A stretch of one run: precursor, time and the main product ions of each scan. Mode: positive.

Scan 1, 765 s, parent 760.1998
184.0718  100
371.1000  63
355.0682  60
223.0609  47
285.0089  41
299.0600  33
297.0815  29
445.1212  26
225.0531  23
185.0780  20
429.0786  20
281.0451  20
356.0738  20
341.0182  19
197.0609  19
446.1218  16
175.1324  15
284.2984  14
286.0034  14
381.2931  14
125.0003  14
338.0126  14
162.9790  13
267.9974  13
472.6740  13
620.5308  13
301.0612  12
375.1117  12
287.0033  12
96.0436  12
344.9773  12
372.1010  12
373.9307  12
371.1581  11
269.0113  11
504.2223  11

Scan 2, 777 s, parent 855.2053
855.2027  100
184.0736  31
372.1006  28
286.0098  25
357.0717  24
356.0643  22
355.0724  21
371.0974  20
299.0582  18
446.1154  18
226.0458  16
375.0848  16
374.0999  15
445.1121  14
447.1193  14
359.0337  14
185.0758  13
580.1215  13
297.0805  13
853.2567  12
361.0335  12
302.0605  12
373.0956  11
254.2514  11
297.9938  11
390.1200  11
228.0411  10
300.0557  10
342.0374  10
426.3426  10
225.0398  10
227.0475  10
341.0248  10
540.3282  10
134.0570  10
594.1490  10

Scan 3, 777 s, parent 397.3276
397.3294  100
184.0703  22
116.9851  17
346.9926  17
121.1014  15
189.0079  15
367.9979  15
299.2166  14
210.1437  13
378.0067  13
124.9947  13
376.9990  13
260.2003  13
212.0412  13
315.8184  12
395.2408  12
132.0941  12
131.0839  12
132.9981  11
264.2660  11
357.2765  11
240.2373  11
265.2880  11
335.1462  11
368.0918  11
332.0276  11
326.9939  10
359.9982  10
118.9650  10
189.0270  10
358.2315  10
395.2843  10
238.9788  9
310.8150  9
131.0043  9
153.0157  9

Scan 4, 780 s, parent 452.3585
187.0746  100
159.0792  72
171.0806  71
199.0745  64
452.3596  45
188.0747  40
225.1236  40
172.0837  37
449.3439  37
202.9616  34
179.8515  33
132.0894  30
413.2526  30
173.0107  30
427.4183  30
420.2934  29
183.0756  28
223.1071  27
438.2118  27
198.0611  27
131.0542  26
215.1026  26
438.3312  26
129.0638  25
149.0235  25
379.1224  25
410.3039  25
121.8880  24
133.0226  24
441.3258  24
184.0047  24
200.2070  23
409.2737  23
213.0912  23
367.2645  23
139.0697  22

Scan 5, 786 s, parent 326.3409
326.3403  100
256.2600  21
258.2733  4
257.2661  3
241.0975  3
156.8631  3
193.2011  3
224.0987  3
184.9982  3
226.0999  3
200.2098  3
267.2957  3
144.1410  3
247.2396  3
257.2967  3
285.2737  3
323.6914  3
102.0912  3
279.9045  3
159.0013  3
188.9995  3
262.8853  3
286.2869  2
185.8780  2
205.1024  2
223.2603  2
242.2409  2
263.8906  2
278.9774  2
324.2289  2
143.9812  2
143.0001  2
174.8641  2
175.1139  2
177.0579  2
58.0527  2

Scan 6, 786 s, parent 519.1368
299.0597  100
149.0427  48
281.0514  39
415.0348  38
301.0575  28
283.0324  26
147.0643  25
300.0614  24
503.1012  17
265.0185  16
416.0347  16
344.9750  14
361.0264  13
359.0312  12
225.0424  11
239.0959  11
148.0670  11
167.0567  11
285.0237  11
418.0287  10
266.9997  10
150.0417  8
346.9808  8
168.0543  8
331.1426  8
223.0617  8
512.2751  8
265.2619  7
504.1047  7
393.1941  7
282.0534  7
266.0513  7
63.0163  6
275.2745  6
499.3240  6
499.7683  6

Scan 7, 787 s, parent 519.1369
299.0591  100
281.0493  56
149.0424  37
300.0605  34
147.0633  28
225.0435  23
301.0584  23
253.0475  22
415.0336  22
282.0482  21
505.1068  18
416.0366  16
167.0546  16
503.1008  15
344.9784  14
359.0262  14
223.0597  13
285.0314  13
417.0369  13
239.0930  13
266.9958  12
221.0852  9
196.1185  9
302.0631  9
240.0934  8
504.1042  8
241.0896  8
150.0458  7
342.9949  7
207.0331  7
226.0407  7
229.0504  7
265.0185  7
248.9068  7
361.0238  7
285.0068  7

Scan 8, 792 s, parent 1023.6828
523.3357  100
524.3430  38
221.0832  16
563.0648  13
359.0286  13
525.3564  12
223.0313  10
536.4385  9
529.3121  9
125.0707  8
530.8081  8
519.2399  8
241.0970  8
302.0179  8
289.0365  8
520.3185  8
777.6509  7
276.0100  7
488.3021  7
521.3159  7
229.0472  7
258.7875  7
155.1076  7
166.0970  7
416.0447  7
430.0806  7
240.0857  6
356.0574  6
512.8098  6
565.0680  6
567.0850  6
186.1162  6
1020.2369  6
137.1026  6
194.9787  6
275.0959  6

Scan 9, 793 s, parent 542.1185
542.1166  100
540.5330  76
265.2749  47
284.2890  39
283.2814  28
264.2642  27
312.3022  26
301.0655  25
311.2924  25
539.5266  25
539.3615  25
225.0874  24
540.3804  23
263.1647  23
540.3450  23
256.2649  22
378.7312  22
149.0494  22
479.3697  21
435.2370  20
377.2085  20
237.0909  20
521.4789  20
523.1218  20
177.1610  19
506.0981  19
177.0578  18
265.1219  18
117.9566  18
133.0872  18
253.1165  18
459.8524  18
515.9119  18
320.0819  18
539.9531  18
540.4670  18

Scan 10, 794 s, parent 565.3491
447.3229  100
565.3489  62
310.3084  59
223.0721  58
282.2772  52
448.3240  51
251.1033  48
226.0970  43
224.0818  37
225.0910  36
321.1828  35
239.1073  25
307.1705  25
447.3699  24
249.1283  23
187.0725  23
283.2832  22
211.0773  22
265.1183  21
118.0313  21
260.1216  21
171.0763  20
247.1151  18
209.0583  17
281.2958  17
481.3040  17
267.1411  16
309.3346  16
341.0963  15
287.2754  15
197.0643  15
251.1478  15
169.1003  15
195.0793  15
252.0749  15
300.3086  15

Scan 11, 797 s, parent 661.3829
223.0744  100
435.1235  38
225.0903  25
448.3317  25
224.0763  18
449.3364  17
436.1235  17
661.3863  13
241.0572  11
211.0741  11
226.0920  11
461.3330  10
645.3541  10
293.3034  9
239.1058  9
627.4172  9
523.4721  9
292.2949  8
450.3364  8
264.2709  8
199.1507  7
625.6956  7
432.1448  7
659.4614  7
149.1358  7
348.1632  7
410.1586  7
437.1253  7
149.0410  7
265.1203  7
136.0590  7
310.3085  7
184.0315  7
200.0409  7
339.3475  7
181.0049  6

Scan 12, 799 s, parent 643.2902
643.2905  100
159.0466  11
142.9526  11
285.1401  11
556.2787  10
207.1229  10
181.0502  10
213.0534  10
490.3959  10
185.0928  10
338.3401  10
137.0040  9
196.9938  9
123.0075  9
347.1743  9
529.3588  9
427.2086  9
437.2176  9
449.3250  9
398.0512  9
119.0863  9
125.1087  9
156.0127  9
186.0081  9
235.0499  9
175.0218  8
200.0747  8
227.1292  8
394.2490  8
251.1197  8
288.0004  8
125.0331  8
279.1242  8
197.1919  8
149.0410  8
203.0918  8

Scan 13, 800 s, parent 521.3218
521.3217  100
223.0648  37
299.0612  29
225.0404  29
281.0495  18
115.0530  16
227.0423  15
459.2945  15
301.0533  15
519.2960  14
518.3872  13
476.0245  13
127.0147  12
474.3519  12
419.5111  12
265.8806  12
415.0421  12
444.5301  12
382.3299  11
218.9978  11
381.3325  11
175.1244  11
344.9770  11
183.1481  10
284.0267  10
267.2339  10
298.3445  10
519.4254  10
298.9860  10
300.0653  10
419.3401  10
473.3099  10
167.0619  10
361.0282  10
241.0867  9
261.8765  9

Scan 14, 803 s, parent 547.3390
547.3382  100
545.3765  42
323.0909  34
265.1158  28
171.0471  25
545.4164  24
237.0848  23
467.3371  21
332.1391  19
505.3073  19
210.0913  18
370.3484  18
279.1195  18
207.0797  17
218.0719  17
223.1145  17
357.0540  17
274.1078  17
287.0226  17
451.1762  17
185.0223  17
494.0072  17
109.0968  16
203.0761  16
286.0199  16
264.0831  16
474.3384  16
217.0574  15
101.0751  15
129.0704  15
168.8005  14
237.0523  14
297.1290  14
431.0995  14
198.0691  14
239.0735  14

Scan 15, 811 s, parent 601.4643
601.4670  100
136.0618  23
160.0405  19
178.9995  15
211.9913  15
199.0858  14
163.0750  14
265.1246  14
294.3154  14
180.9768  13
181.9797  13
229.0531  13
300.0876  13
251.1238  13
266.9994  13
187.0692  12
137.0558  12
357.0912  12
575.3607  12
585.6050  12
198.9904  12
359.1414  12
185.0627  12
349.2167  12
213.0118  11
227.0359  11
223.0311  11
301.0625  11
304.9925  11
475.3602  11
201.1978  11
237.1164  11
175.0740  11
269.0757  11
302.9996  11
131.0493  10

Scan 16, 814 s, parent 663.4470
429.0858  100
359.0277  42
355.0685  33
239.0942  20
430.0856  14
299.0586  14
149.0443  14
341.0177  14
285.0053  13
225.0408  13
221.0818  11
663.4484  9
495.2653  7
223.0751  7
360.0256  7
281.0501  6
418.9948  6
295.1049  6
167.0566  6
448.3295  5
213.0524  5
439.1968  5
356.0661  4
342.9945  4
383.1393  4
266.9991  4
224.0760  4
283.0305  4
286.0078  4
373.0819  4
264.2675  4
445.1156  4
207.0316  4
268.9730  4
324.9842  4
607.4035  3

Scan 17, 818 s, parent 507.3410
507.3396  100
447.3217  20
449.3315  9
223.0719  9
225.0900  9
505.3245  9
282.2757  8
199.0757  7
183.2149  6
224.0780  5
352.0603  5
240.1121  5
448.3256  5
209.0636  5
235.2039  5
195.0339  5
445.3071  5
225.0513  4
437.3046  4
117.9606  4
152.0576  4
217.1888  4
465.0752  4
265.1907  4
133.0273  4
198.8221  4
201.0510  4
209.0914  4
226.1769  4
250.1153  4
337.3174  4
141.0666  4
207.1137  4
430.7563  4
174.1467  4
197.0952  4

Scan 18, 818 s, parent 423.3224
226.2149  100
244.2271  37
159.0476  11
254.2450  10
108.0916  8
167.0872  8
341.1910  7
189.1712  7
255.2815  7
376.2200  7
185.0626  7
356.2910  7
212.2372  7
239.0455  7
149.0207  7
207.1709  7
421.2298  7
353.3034  7
213.0248  7
173.0545  6
216.1939  6
118.1010  6
187.0851  6
197.1020  6
205.0164  6
359.4237  6
407.3524  6
323.2863  6
134.8724  6
165.0966  6
317.1256  6
121.0747  6
361.2065  6
383.3284  6
218.2007  6
352.6759  6

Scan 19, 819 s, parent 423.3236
226.2151  100
244.2252  33
159.0390  17
254.2452  14
216.1922  13
184.9058  8
333.2988  8
171.0780  8
213.0895  8
180.9964  8
223.0340  8
399.6579  8
132.0974  8
160.0530  7
214.1266  7
227.1048  7
272.2599  7
338.1101  7
109.0651  7
198.1332  7
282.2699  7
144.1024  7
174.1509  7
202.0840  7
146.9464  7
297.1216  7
383.2081  7
209.0962  7
338.3331  7
149.0187  7
350.2462  7
243.2002  6
179.1745  6
236.8439  6
284.2840  6
382.4027  6

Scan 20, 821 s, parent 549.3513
549.3521  100
95.0833  14
282.2745  9
123.1219  8
171.0625  7
547.3166  7
126.0997  7
193.0486  7
485.2403  7
151.1520  6
489.2964  6
520.3361  6
519.3578  6
177.1633  6
167.0435  6
296.2561  6
376.1699  6
160.0530  6
237.0642  6
499.0516  6
412.0842  6
227.1196  6
309.2038  6
530.3229  6
546.4938  6
253.0681  6
454.3648  6
462.9557  6
529.4734  6
306.1355  5
531.4982  5
537.9399  5
122.1005  5
180.1764  5
261.0176  5
268.2708  5

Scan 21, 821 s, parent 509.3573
509.3556  100
507.3420  56
447.3228  54
489.7997  35
448.3214  32
187.0725  26
251.1029  25
199.0717  23
449.3419  22
445.3056  22
281.1122  20
252.1078  20
451.7946  20
239.0670  19
241.0827  19
477.3374  18
237.0856  17
255.1006  17
231.1517  17
506.3581  16
223.0745  16
252.0761  16
225.0858  16
263.1036  14
417.3099  14
464.3483  13
274.2726  13
254.1110  13
215.0731  13
465.4612  13
253.0804  12
471.3120  12
198.0654  12
179.0814  12
199.0436  12
343.9984  12

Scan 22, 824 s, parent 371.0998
355.0687  100
368.4226  47
285.0078  44
266.9983  25
268.9758  25
357.0669  24
369.4240  24
356.0703  18
286.0104  16
299.0588  13
265.0215  12
167.0539  8
355.1269  7
250.9689  7
301.0609  7
369.2851  6
371.0962  6
267.9930  5
308.0255  5
303.0153  5
151.0260  5
149.0382  5
258.0619  5
107.0896  4
252.9696  4
177.0390  4
216.9869  4
96.0822  4
147.1248  4
354.9980  4
177.1660  4
288.0101  4
349.3244  4
103.0169  4
147.0718  4
169.0380  4

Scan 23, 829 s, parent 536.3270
282.2770  100
253.0419  52
421.2245  30
309.1021  30
283.2835  29
365.1680  20
477.2891  17
223.0645  16
489.8076  16
318.7909  14
299.3030  14
453.7912  14
366.1686  13
422.2338  13
449.3302  13
336.8018  13
281.2891  12
225.0977  12
478.2901  11
397.3766  11
359.0436  11
269.0139  10
282.3222  10
299.0673  10
207.0224  10
305.2982  10
186.0267  10
264.2667  9
283.7952  9
423.4854  9
271.0415  9
346.9138  9
254.2532  9
300.3068  9
511.7119  9
143.0878  9

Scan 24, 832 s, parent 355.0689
355.0681  100
285.0089  45
268.9760  24
266.9982  20
286.0089  9
250.9696  7
167.0872  5
150.9566  5
197.0686  5
269.9781  5
303.0203  4
332.2909  4
342.9854  4
184.2037  4
99.0688  4
288.0436  4
268.0021  4
270.9735  4
334.0288  4
200.2233  4
260.2058  4
281.1590  4
296.1461  4
305.0121  4
121.1579  4
225.0007  4
125.1351  3
153.0498  3
319.2533  3
325.1693  3
270.2574  3
231.0218  3
281.0424  3
299.0575  3
352.3633  3
172.0337  3

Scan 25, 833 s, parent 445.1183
359.0270  100
429.0862  73
360.0275  44
430.0865  39
225.0416  37
149.0443  32
341.0161  32
431.0839  21
147.0642  17
361.0228  17
342.0169  16
324.9845  16
223.0642  15
207.0305  15
167.0550  15
226.0411  13
299.0581  11
445.1206  10
227.0215  8
168.0532  7
343.0033  7
362.0225  7
285.0077  7
343.9938  6
300.0679  6
432.0849  5
325.9801  5
169.0517  5
344.9904  5
429.1381  5
225.0865  5
239.1072  4
227.0407  4
151.0405  4
181.0661  4
209.0116  4

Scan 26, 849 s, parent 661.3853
661.3860  100
215.0712  40
225.0906  38
447.3261  25
223.0738  24
197.0594  20
173.0608  18
187.0739  17
265.1200  17
251.1046  16
199.0744  15
252.1084  15
211.0744  14
292.2981  13
264.2649  12
439.2039  11
659.3546  11
643.3674  10
174.0609  10
448.3281  9
216.0738  9
449.3314  9
223.1084  8
227.1060  8
647.6522  8
198.0663  8
135.1152  8
226.0922  8
237.0875  7
213.0984  7
607.3829  7
215.1404  7
496.2631  7
296.3266  7
438.1404  7
236.0860  7

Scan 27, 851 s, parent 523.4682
299.0610  100
223.0625  68
523.4696  59
281.0477  53
301.0600  52
225.0445  42
300.0595  38
224.0642  34
207.0354  32
227.0387  31
268.2629  30
226.0419  24
417.0320  23
297.0768  21
283.2765  21
283.0534  20
449.3347  18
240.2213  17
239.2364  17
209.0089  16
282.0556  16
109.1014  15
137.0188  15
284.2811  15
141.0054  14
165.1531  14
283.3066  14
505.1055  13
343.0054  13
164.1481  13
245.0485  13
161.0582  13
208.0286  13
201.0538  12
370.0576  12
466.3843  12

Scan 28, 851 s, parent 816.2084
355.0667  100
356.0668  44
239.0914  42
299.0587  38
281.0565  30
503.1085  28
359.0297  25
357.0638  22
344.9722  20
430.0915  18
225.0444  18
334.0364  17
358.0607  17
504.1017  17
285.0046  16
417.0403  16
505.1150  16
266.9982  15
577.1160  15
181.0636  13
238.0450  13
286.0020  13
265.2723  13
329.0344  13
812.7033  13
375.0879  12
429.1386  12
578.1235  12
273.2002  12
429.0858  12
150.0455  11
813.6180  11
206.1340  11
251.1055  11
300.0587  11
426.2595  11

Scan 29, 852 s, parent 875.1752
355.0686  100
239.0920  79
359.0249  64
167.0533  60
356.0661  48
149.0444  46
299.0612  45
637.0909  42
638.0931  39
285.0076  38
429.0891  37
415.0307  37
341.0166  30
360.0419  29
225.0408  27
286.0065  27
147.0666  27
417.0331  26
460.9513  24
345.9817  24
430.0858  24
431.0854  24
563.0742  22
328.9648  22
300.0649  20
241.0890  20
565.0627  19
475.9938  19
504.1018  19
373.0717  19
474.9978  18
875.1740  18
639.0908  18
295.0969  18
148.8783  17
549.0152  17

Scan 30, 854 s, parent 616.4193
223.0727  100
449.3394  45
433.3037  32
225.0885  31
616.4143  23
187.0727  21
224.0767  18
391.1703  16
450.3407  16
251.1448  14
540.0038  13
392.1679  13
265.1258  12
199.0833  12
243.1295  11
314.0752  11
349.9867  11
614.4159  11
394.2963  11
352.9531  11
431.3269  11
136.1176  10
291.9416  10
227.1048  10
576.3635  10
252.0894  10
407.8631  10
276.1358  10
308.1079  10
393.2835  10
488.5355  10
455.9792  10
413.9727  9
138.1779  9
177.0578  9
475.9984  9

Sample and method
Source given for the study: mixed oral bacterial isolates
Instrument: maXis
Medium: SHI medium with sucrose
Material: biofilm extract
Dataset: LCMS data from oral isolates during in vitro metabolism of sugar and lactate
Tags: oral bacteria
Repository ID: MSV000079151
